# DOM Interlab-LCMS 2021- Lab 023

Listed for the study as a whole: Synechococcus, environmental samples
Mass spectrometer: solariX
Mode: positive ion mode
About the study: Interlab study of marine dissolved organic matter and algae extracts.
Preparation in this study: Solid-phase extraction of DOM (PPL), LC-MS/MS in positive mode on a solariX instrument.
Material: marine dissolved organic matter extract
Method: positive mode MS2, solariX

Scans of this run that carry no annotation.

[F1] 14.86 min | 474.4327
Ion m/z  relative abundance
189.0952  203
277.1481  999
278.1515  165
283.2285  52
285.2440  54
309.1386  93
321.1746  225

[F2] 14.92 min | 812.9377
Ion m/z  relative abundance
261.2228  53
270.8557  156
271.1902  65
313.2755  999
314.2788  195
331.2862  114
361.3333  118
465.2543  123
539.2914  919
540.2948  274
551.5064  561
552.5099  209
569.5170  386
570.5208  143

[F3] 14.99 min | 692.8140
Ion m/z  relative abundance
165.1245  83
171.1282  54
259.1555  396
260.1589  50
311.2599  421
312.2632  86
495.3706  999
496.3741  335
497.3773  55
513.3817  577
514.3850  181

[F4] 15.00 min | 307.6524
Ion m/z  relative abundance
151.1126  97
153.0919  78
161.1334  111
203.1291  95
259.1555  999
259.2069  102
277.2178  405
278.2211  79
305.2104  146

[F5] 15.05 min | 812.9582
Ion m/z  relative abundance
270.8556  134
311.2598  111
313.2755  999
314.2787  191
331.2861  93
465.2545  88
539.2913  907
540.2947  251
551.5063  613
552.5096  205
569.5172  396
570.5205  162
615.4297  61
697.4177  62

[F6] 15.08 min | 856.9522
Ion m/z  relative abundance
171.8000  82
259.1555  88
313.2755  91
341.2682  43
343.2863  54
365.2684  71
380.3394  46
497.3862  285
498.3896  80
515.3971  999
516.4006  324
517.4036  57
677.4507  125
678.4543  45

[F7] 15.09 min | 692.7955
Ion m/z  relative abundance
165.1245  55
171.8001  56
259.1555  301
309.2443  65
311.2599  200
313.2755  66
428.2659  56
495.3707  619
496.3741  218
497.3864  349
498.3898  108
513.3814  285
514.3847  95
515.3973  999

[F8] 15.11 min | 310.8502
Ion m/z  relative abundance
149.1334  90
161.1334  138
165.1284  90
169.1233  104
173.1335  101
231.2121  150
241.1965  84
243.2121  146
259.1555  146
259.2071  206
261.2228  260
277.2178  212
279.2335  999
280.2368  201

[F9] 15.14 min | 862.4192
Ion m/z  relative abundance
176.9694  101
279.2335  469
287.1649  999
287.8338  115
341.2684  143
430.7456  215
431.2475  122
515.3971  242
852.3597  96

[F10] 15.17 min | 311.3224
Ion m/z  relative abundance
169.1233  262
173.1335  51
243.2122  117
261.2228  202
279.2335  999
280.2369  194

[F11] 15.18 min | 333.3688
Ion m/z  relative abundance
261.2228  61
311.2599  999
331.2262  84

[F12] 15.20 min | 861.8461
Ion m/z  relative abundance
311.2599  156
333.2420  999

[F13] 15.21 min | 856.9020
Ion m/z  relative abundance
171.8000  90
176.9695  45
259.1554  93
261.2229  92
311.2602  60
313.2756  71
497.3864  346
498.3895  113
515.3970  999
516.4004  304
517.4039  40
677.4503  155
678.4523  59
854.4982  48

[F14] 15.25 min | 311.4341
Ion m/z  relative abundance
183.1391  458
184.1424  51
195.1755  42
219.2120  65
233.2278  110
243.2122  204
244.2155  43
251.2384  91
261.2228  348
262.2262  67
279.2336  999
280.2369  201

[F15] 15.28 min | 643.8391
Ion m/z  relative abundance
279.2336  104
333.2419  999
334.2453  363

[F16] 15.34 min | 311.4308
Ion m/z  relative abundance
153.1283  79
173.1335  61
187.1492  48
219.2120  89
233.2277  129
243.2121  249
244.2155  51
261.2228  360
262.2262  64
279.2335  999
280.2369  191

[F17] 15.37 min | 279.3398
Ion m/z  relative abundance
149.1334  61
153.1283  88
167.1076  55
167.1228  102
176.9695  56
187.1492  95
233.2277  126
251.2385  53
261.2228  999

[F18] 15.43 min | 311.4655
Ion m/z  relative abundance
149.1334  100
151.1490  68
163.1491  67
167.1440  72
173.1335  75
177.1648  57
187.1492  62
233.2278  999
234.2311  178
243.2122  477
244.2155  98
261.2228  410
262.2262  77
279.2335  296

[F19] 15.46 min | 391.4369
Ion m/z  relative abundance
195.1238  42
251.0482  999
252.0516  124
261.2229  93
279.2335  78
333.2419  271
334.2453  218

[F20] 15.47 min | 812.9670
Ion m/z  relative abundance
251.0483  553
270.8557  148
313.2755  999
314.2789  184
331.2861  99
333.2422  300
334.2453  182
465.2542  134
539.2913  940
540.2948  251
551.5063  548
552.5098  201
569.5170  407
570.5204  129

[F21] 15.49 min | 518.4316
Ion m/z  relative abundance
161.1244  80
245.1398  80
311.2599  45
313.2755  119
321.1746  96
483.3707  999
484.3741  322

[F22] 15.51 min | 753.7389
Ion m/z  relative abundance
251.1500  999
251.8189  107
263.2386  177
295.2648  143
298.3486  190
333.2420  365
345.2841  97
376.7235  322
377.2250  205
500.3622  85
501.4737  81
686.1867  247
687.1870  93
745.9719  122

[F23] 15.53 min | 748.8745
Ion m/z  relative abundance
183.8002  88
313.1664  63
313.2755  134
519.3708  42
551.3972  999
552.4006  341
553.4037  67
569.4080  194
570.4111  58

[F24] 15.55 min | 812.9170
Ion m/z  relative abundance
270.8557  130
313.2755  826
314.2788  152
376.7220  161
465.2545  90
539.2913  736
540.2949  217
551.5064  557
552.4008  121
552.5099  203
569.5172  339
570.5202  137
753.4173  127
753.4440  999

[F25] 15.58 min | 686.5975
Ion m/z  relative abundance
297.0841  59
355.0719  344
356.0712  77
357.0686  43
371.1033  999
372.1024  227
372.1083  91
373.0826  114
373.1001  136
429.0912  58
684.2067  70

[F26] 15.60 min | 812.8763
Ion m/z  relative abundance
270.8556  132
285.2443  105
298.3486  460
313.2755  999
314.2788  185
333.2421  116
367.2841  243
465.2541  81
539.2914  916
540.2949  209
551.5064  615
552.5098  240
569.5171  393
570.5205  143

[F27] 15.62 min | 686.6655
Ion m/z  relative abundance
297.0841  67
355.0719  350
356.0712  84
357.0685  45
371.1033  999
372.1024  224
372.1084  78
373.0826  124
373.1001  140
429.0912  59
684.2067  68

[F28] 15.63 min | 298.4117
Ion m/z  relative abundance
149.1744  975
176.9695  999

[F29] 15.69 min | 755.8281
Ion m/z  relative abundance
251.8218  879
252.1563  442
279.2335  268
298.3486  999
333.2420  540
377.7309  333
378.2335  132
394.3551  150
447.3105  170
481.2716  141
500.3614  315
687.1870  102
747.9576  122
750.5052  139

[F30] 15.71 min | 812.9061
Ion m/z  relative abundance
251.8220  123
270.8556  61
313.2755  449
314.2787  82
539.2914  403
540.2947  111
551.5064  271
552.5099  92
569.5171  186
570.5203  76
755.4316  74
755.4598  999
755.4880  72
757.4659  53

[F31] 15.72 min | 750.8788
Ion m/z  relative abundance
176.9695  47
313.2755  101
315.1819  83
539.2914  148
553.3895  44
553.4128  999
554.4163  371
555.4195  64
571.4234  57
589.4860  126
590.4896  44

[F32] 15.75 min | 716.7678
Ion m/z  relative abundance
297.0841  164
355.0720  194
371.1034  558
372.1024  126
429.0910  999
430.0898  256
431.0879  188
445.1225  737
446.1213  201
447.1193  132
667.1801  202
668.1805  118
681.1957  185
682.1963  105

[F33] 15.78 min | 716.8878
Ion m/z  relative abundance
297.0842  159
311.2599  124
355.0720  181
371.1034  603
372.1025  139
429.0911  999
430.0899  272
431.0879  206
445.1226  769
446.1214  182
447.1192  147
667.1801  209
668.1805  127
681.1958  168

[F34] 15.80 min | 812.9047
Ion m/z  relative abundance
270.8557  168
311.2600  167
313.2755  999
314.2788  183
372.1029  208
429.0914  129
446.1222  612
539.2913  984
540.2948  257
551.5063  652
552.5099  187
569.5170  394
570.5205  179
717.2328  165

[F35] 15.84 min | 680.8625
Ion m/z  relative abundance
161.1244  75
167.1281  60
245.1398  268
313.2755  676
314.2789  126
483.3705  999
484.3739  309
485.3771  49
501.3815  680
502.3849  219
663.4574  48

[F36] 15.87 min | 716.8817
Ion m/z  relative abundance
297.0842  178
355.0720  216
371.1033  635
372.1024  141
429.0910  999
430.0898  277
431.0879  199
445.1226  831
446.1213  207
447.1193  159
667.1800  216
668.1805  134
681.1959  182
682.1963  112

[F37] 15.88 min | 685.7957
Ion m/z  relative abundance
228.8085  68
297.0841  51
353.2682  228
354.2714  51
355.0719  240
371.1034  999
372.1027  186
373.0826  75
373.1001  61
429.0911  74
430.0905  125
431.0880  89
447.1194  122
684.2065  201

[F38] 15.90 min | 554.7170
Ion m/z  relative abundance
223.0649  55
355.0719  172
371.1032  999
372.1024  255
372.1085  87
373.1001  160

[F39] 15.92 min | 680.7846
Ion m/z  relative abundance
245.1397  55
267.0007  54
299.0634  96
313.2755  110
353.2682  254
355.0722  130
356.0714  48
371.1034  942
373.1003  999
483.3706  189
484.3739  63
501.3812  92
663.4574  136
664.4607  54

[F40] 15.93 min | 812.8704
Ion m/z  relative abundance
313.2755  188
371.1035  999
539.2913  182
540.2946  42
551.5063  107
569.5172  76

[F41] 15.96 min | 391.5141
Ion m/z  relative abundance
149.0242  999
150.0275  55
167.0349  708
168.0382  59
298.3486  66
313.2756  70

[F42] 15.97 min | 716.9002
Ion m/z  relative abundance
149.0242  146
297.0841  180
355.0719  192
371.1034  585
372.1024  141
429.0911  999
430.0898  271
431.0879  184
445.1225  780
446.1213  194
447.1191  129
667.1801  209
668.1805  138
681.1958  193

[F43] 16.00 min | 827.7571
Ion m/z  relative abundance
207.1360  123
413.2686  55
414.2721  999
415.2753  171
429.0913  51

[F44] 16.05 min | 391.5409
Ion m/z  relative abundance
149.0242  977
150.0276  53
167.0349  999
168.0383  88
279.1607  85

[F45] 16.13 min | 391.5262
Ion m/z  relative abundance
149.0242  999
150.0276  65
167.0349  731
168.0382  51
279.1607  74
291.8914  53
